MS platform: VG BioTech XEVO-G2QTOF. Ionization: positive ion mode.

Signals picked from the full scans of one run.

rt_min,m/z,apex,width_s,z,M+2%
4.77,459.282,6.9e2,1,-,-
4.77,570.246,5.5e2,2,-,-
4.77,443.314,1.6e3,2,-,-
4.77,335.114,1.3e3,2,-,-
4.77,971.480,1.1e3,2,-,-
4.77,785.429,1.0e3,1,-,-
4.77,783.378,8.1e2,2,1,-
4.77,809.437,9.7e2,2,-,-
4.77,883.322,6.0e2,1,-,-
4.77,213.187,5.5e2,2,-,-
4.77,827.445,1.0e3,3,1,-
4.77,990.487,7.7e2,2,1,-
4.77,205.071,1.6e3,2,-,-
4.77,971.464,7.9e2,1,-,-
4.77,423.276,6.1e2,2,-,-
4.77,459.227,5.5e2,1,-,-
4.78,453.263,1.5e3,3,-,-
4.78,971.503,8.0e2,1,1,29
4.78,265.160,6.2e2,3,-,-
4.78,604.260,6.0e2,3,-,-
4.78,195.065,5.9e2,2,-,-
4.78,569.243,1.5e3,3,-,-
4.78,187.060,1.2e3,3,-,-
4.78,882.318,1.2e3,4,-,-
4.78,809.424,9.2e2,1,1,-
4.78,311.238,1.2e3,2,1,-
4.78,487.275,1.0e3,1,-,-
4.78,1226.616,8.2e2,1,-,-
4.78,605.370,8.1e2,3,-,-
4.78,187.096,7.1e2,3,-,-
4.78,612.329,6.5e2,1,-,-
4.78,573.264,6.0e2,1,-,-
4.79,471.275,1.7e3,3,1,-
4.79,1226.647,6.1e2,2,-,-
4.79,1225.613,1.3e3,2,-,-
4.79,1333.186,9.4e2,2,-,-
4.79,151.075,8.0e2,3,-,-
4.79,459.216,7.0e2,2,-,-
4.79,460.305,6.5e2,2,-,-
4.79,442.296,6.2e2,1,-,-
4.79,893.488,5.7e2,1,-,-
4.79,971.491,8.3e2,1,1,-
4.79,1194.529,6.0e2,1,1,-
4.79,285.184,5.7e2,2,-,-
4.79,210.160,8.6e2,1,-,-
4.79,501.228,6.6e2,2,-,-
4.79,435.253,5.8e2,2,-,-
4.79,311.233,8.0e2,1,-,-
4.79,594.296,7.7e2,1,-,-
4.79,489.294,6.7e2,1,-,-
4.79,451.244,5.9e2,1,-,-
4.79,882.332,7.9e2,1,-,-
4.80,404.190,1.7e3,3,-,-
4.80,1225.626,1.1e3,2,-,-
4.80,170.089,6.9e2,5,-,-
4.80,1333.523,5.9e2,3,-,-
4.80,613.316,8.9e2,1,-,-
4.80,1226.602,7.8e2,1,-,-
4.80,985.459,6.3e2,1,1,-
4.80,271.205,5.9e2,2,-,-
4.80,311.241,5.6e2,2,-,-
4.80,573.271,1.4e3,1,-,-
4.80,893.504,9.5e2,2,-,-
4.80,460.321,8.4e2,1,-,-
4.80,984.464,7.8e2,1,1,56
4.80,422.240,6.8e2,2,-,-
4.80,197.117,1.8e3,3,-,-
4.80,1152.570,9.3e2,1,-,-
4.80,179.106,8.7e2,3,-,-
4.80,415.139,8.7e2,3,-,-
4.80,1064.483,8.4e2,2,1,62
4.80,613.295,6.1e2,2,-,-
4.81,283.170,9.0e2,3,-,-
4.81,123.116,8.6e2,3,-,-
4.81,210.157,8.3e2,2,-,-
4.81,151.111,8.2e2,3,-,-
4.81,1151.524,7.8e2,2,-,-
4.81,395.333,6.5e2,2,-,-
4.81,123.080,7.5e2,3,-,-
4.81,971.479,7.3e2,2,-,-
4.81,406.201,7.2e2,2,-,-
4.81,309.225,6.6e2,1,-,-
4.81,737.329,6.3e2,2,-,-
4.81,825.417,5.8e2,0,-,-
4.81,1332.861,5.7e2,1,1,-
4.81,415.131,6.7e2,1,-,-
4.81,984.455,6.6e2,1,-,-
4.81,201.163,6.2e2,3,-,-
4.81,570.254,9.4e2,3,-,-
4.81,367.125,9.2e2,4,-,-
4.82,283.167,7.9e2,1,-,-
4.82,725.295,1.2e3,1,-,-
4.82,882.314,6.7e2,1,-,-
4.82,300.168,1.1e3,3,-,-
4.82,1081.502,9.3e2,2,-,-
4.82,1127.532,8.6e2,2,1,-
4.82,726.310,6.7e2,1,-,-
4.82,807.420,9.4e2,3,-,-
4.82,589.266,7.1e2,1,-,-
4.83,969.473,1.5e3,2,-,-
